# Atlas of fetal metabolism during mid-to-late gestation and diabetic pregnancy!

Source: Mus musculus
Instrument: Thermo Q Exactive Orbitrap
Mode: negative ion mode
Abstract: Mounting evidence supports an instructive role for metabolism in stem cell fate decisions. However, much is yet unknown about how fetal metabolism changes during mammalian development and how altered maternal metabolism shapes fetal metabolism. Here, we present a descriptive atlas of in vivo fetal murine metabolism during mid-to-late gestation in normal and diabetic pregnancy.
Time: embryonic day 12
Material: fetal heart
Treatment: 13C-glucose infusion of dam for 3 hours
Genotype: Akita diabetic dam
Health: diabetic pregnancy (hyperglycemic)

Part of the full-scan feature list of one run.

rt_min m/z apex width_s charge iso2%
6.90 221.009 4.6e4 22 - -
6.90 154.880 4.4e4 18 - -
6.90 401.087 4.2e4 28 - -
6.90 98.939 4.0e4 22 - -
6.90 358.125 3.6e4 26 - -
6.90 198.071 3.3e4 19 - -
6.95 250.093 2.9e5 19 1 17
6.95 290.088 2.7e5 19 - -
6.95 96.959 2.0e5 19 - -
6.95 119.053 2.0e5 22 - -
6.95 176.009 1.9e5 15 - -
6.95 330.060 1.8e5 22 - -
6.95 328.062 1.6e5 12 - -
6.95 319.006 1.5e5 22 - -
6.95 96.965 1.5e5 22 - -
6.95 189.087 1.4e5 25 - -
6.95 96.993 1.2e5 22 - -
6.95 256.113 1.2e5 15 - -
6.95 286.070 1.2e5 19 - -
6.95 170.832 1.2e5 32 - -
6.95 321.049 8.6e4 19 - -
6.95 253.103 8.3e4 19 - -
6.95 96.971 8.1e4 22 - -
6.95 227.951 8.0e4 12 - -
6.95 98.955 7.4e4 15 - -
6.95 311.108 7.0e4 12 - -
6.95 281.074 6.7e4 12 - -
6.95 211.973 6.7e4 15 - -
6.95 245.003 6.6e4 22 - -
6.95 332.056 6.5e4 19 - -
6.95 132.953 5.9e4 15 - -
6.95 376.054 5.9e4 22 - -
6.95 96.973 5.8e4 22 - -
6.95 292.090 5.8e4 15 - -
6.95 167.836 4.9e4 25 - -
6.95 279.057 4.5e4 12 - -
6.95 361.007 4.4e4 43 - -
6.95 100.970 4.1e4 22 - -
6.95 212.056 4.0e4 15 - -
6.95 160.024 3.8e4 32 - -
6.95 226.996 3.4e4 25 - -
6.95 108.936 2.9e4 15 - -
6.95 231.087 2.6e4 64 - -
7.00 242.034 3.2e5 22 - -
7.00 216.030 2.0e5 22 - -
7.00 96.958 2.0e5 25 - -
7.00 139.983 1.9e5 28 - -
7.00 214.999 1.9e5 28 - -
7.00 265.002 1.8e5 19 - -
7.00 239.077 1.7e5 28 - -
7.00 162.838 1.4e5 25 - -
7.00 96.980 1.3e5 12 - -
7.00 160.841 1.2e5 28 - -
7.00 184.061 1.1e5 53 - -
7.00 321.002 1.0e5 22 - -
7.00 209.029 9.1e4 25 - -
7.00 192.050 8.6e4 15 - -
7.00 172.829 8.0e4 29 - -
7.00 98.954 7.5e4 18 - -
7.00 263.990 5.5e4 16 - -
7.00 325.026 5.2e4 22 - -
7.00 215.010 5.0e4 84 - -
7.00 172.040 4.9e4 19 - -
7.00 278.063 4.9e4 19 - -
7.00 72.008 4.6e4 22 - -
7.00 136.862 4.5e4 41 - -
7.00 216.087 3.7e4 25 - -
7.05 71.012 2.4e5 19 - -
7.05 161.008 2.2e5 34 - -
7.05 181.028 1.9e5 28 - -
7.05 267.000 1.5e5 19 - -
7.05 189.076 1.4e5 28 - -
7.05 369.121 8.7e4 25 - -
7.05 221.019 7.4e4 25 - -
7.05 375.141 5.7e4 16 - -
7.05 262.987 5.5e4 12 - -
7.05 157.025 5.3e4 16 - -
7.05 215.074 5.1e4 31 - -
7.05 261.992 5.0e4 12 - -
7.05 216.050 4.5e4 16 - -
7.05 403.135 3.9e4 22 - -
7.10 350.030 2.0e5 13 - -
7.10 195.022 1.8e5 13 - -
7.10 299.024 1.5e5 22 - -
7.10 298.114 1.5e5 31 - -
7.10 352.027 1.3e5 13 - -
7.10 214.950 1.1e5 28 - -
7.10 194.977 1.0e5 13 - -
7.10 397.115 8.7e4 25 - -
7.10 216.996 6.7e4 22 - -
7.10 214.989 6.0e4 31 - -
7.10 193.002 4.7e4 16 - -
7.10 377.002 4.5e4 13 - -
7.16 201.070 2.6e5 41 - -
7.16 403.054 2.2e5 16 - -
7.16 375.114 2.0e5 19 1 -
7.16 198.060 1.5e5 28 - -
7.16 549.174 1.3e5 13 - -
7.16 391.109 1.2e5 13 - -
7.16 399.094 9.0e4 13 - -
7.16 638.174 8.9e4 13 - -
7.16 381.134 8.2e4 16 - -
7.16 182.957 7.3e4 16 - -
7.16 179.034 7.2e4 25 - -
7.16 472.135 5.9e4 13 - -
7.16 179.019 5.4e4 31 - -
7.16 171.076 3.0e4 28 - -
7.21 389.120 3.4e5 22 - -
7.21 195.810 2.8e5 22 - -
7.21 382.103 2.2e5 22 - -
7.21 190.533 2.0e5 25 2 -
7.21 103.998 1.9e5 214 - -
7.21 199.804 1.8e5 22 - -
7.21 347.075 1.4e5 22 - -
7.21 427.126 1.2e5 25 - -
7.21 386.110 1.1e5 19 - -
7.21 226.048 1.1e5 19 - -
7.21 136.890 1.0e5 19 - -
7.21 195.122 9.6e4 16 - -
7.21 299.101 9.0e4 19 - -
7.21 293.010 8.7e4 19 - -
7.21 388.125 7.6e4 19 - -
7.21 216.992 6.8e4 22 - -
7.21 256.049 6.7e4 25 - -
7.21 217.019 6.1e4 22 - -
7.21 331.071 5.7e4 34 - -
7.21 229.083 5.6e4 25 - -
7.21 233.030 5.4e4 22 - -
7.21 194.979 5.2e4 37 - -
7.21 225.054 5.2e4 25 - -
7.21 433.146 5.1e4 19 - -
7.21 205.071 4.7e4 31 - -
7.21 78.957 4.3e4 13 - -
7.21 349.072 4.1e4 19 - -
7.21 217.114 4.0e4 13 - -
7.21 295.007 3.1e4 13 - -
7.21 94.990 2.7e4 175 - -
7.26 181.965 3.5e5 13 - -
7.26 247.059 2.7e5 19 - -
7.26 387.165 2.7e5 13 - -
7.26 215.067 2.6e5 28 1 32
7.26 215.043 2.0e5 31 - -
7.26 182.020 1.8e5 22 - -
7.26 330.076 1.8e5 38 - -
7.26 215.041 1.6e5 28 - -
7.26 436.158 1.6e5 16 - -
7.26 138.030 1.2e5 22 - -
7.26 223.056 1.0e5 22 - -
7.26 221.089 9.7e4 28 - -
7.26 124.042 9.3e4 12 - -
7.26 215.046 8.7e4 28 - -
7.26 221.064 8.2e4 28 - -
7.26 376.135 7.3e4 28 - -
7.26 304.134 6.8e4 25 - -
7.26 442.178 5.3e4 13 - -
7.26 318.076 5.3e4 44 - -
7.26 215.015 4.7e4 16 - -
7.26 310.114 4.4e4 12 - -
7.26 302.101 4.1e4 16 - -
7.26 553.189 4.0e4 19 - -
7.26 91.039 3.0e4 19 - -
7.26 223.086 2.9e4 16 - -
7.32 79.956 3.5e5 9 - -
7.32 143.034 3.3e5 31 - -
7.32 159.065 2.8e5 25 - -
7.32 310.125 2.8e5 19 1 16
7.32 364.092 2.6e5 25 1 -
7.32 335.095 2.4e5 47 - -
7.32 506.124 1.9e5 12 - -
7.32 123.047 1.8e5 31 - -
7.32 167.065 1.6e5 28 - -
7.32 211.082 1.4e5 19 - -
7.32 359.119 1.4e5 16 - -
7.32 379.145 1.1e5 28 - -
7.32 149.054 1.0e5 31 - -
7.32 316.145 9.7e4 16 - -
7.32 365.137 8.9e4 37 - -
7.32 334.081 8.2e4 25 - -
7.32 313.135 7.8e4 22 - -
7.32 88.048 7.1e4 19 - -
7.32 136.051 7.0e4 31 - -
7.32 382.048 6.0e4 19 - -
7.32 506.086 5.5e4 12 - -
7.32 237.061 4.6e4 25 - -
7.32 222.061 4.3e4 31 - -
7.32 206.009 4.1e4 63 - -
7.32 88.030 4.0e4 13 - -
7.32 157.086 3.4e4 127 - -
7.32 220.002 3.4e4 22 - -
7.32 184.952 3.1e4 101 - -
7.32 359.109 3.0e4 12 - -
7.32 205.159 2.9e4 169 - -
7.32 94.992 2.7e4 25 - -
7.37 118.040 3.2e5 31 - -
7.37 105.037 2.3e5 28 - -
7.37 366.108 2.2e5 28 - -
7.37 630.120 2.1e5 19 - -
7.37 370.114 2.0e5 25 - -
7.37 74.023 2.0e5 28 - -
7.37 182.065 1.7e5 28 1 29
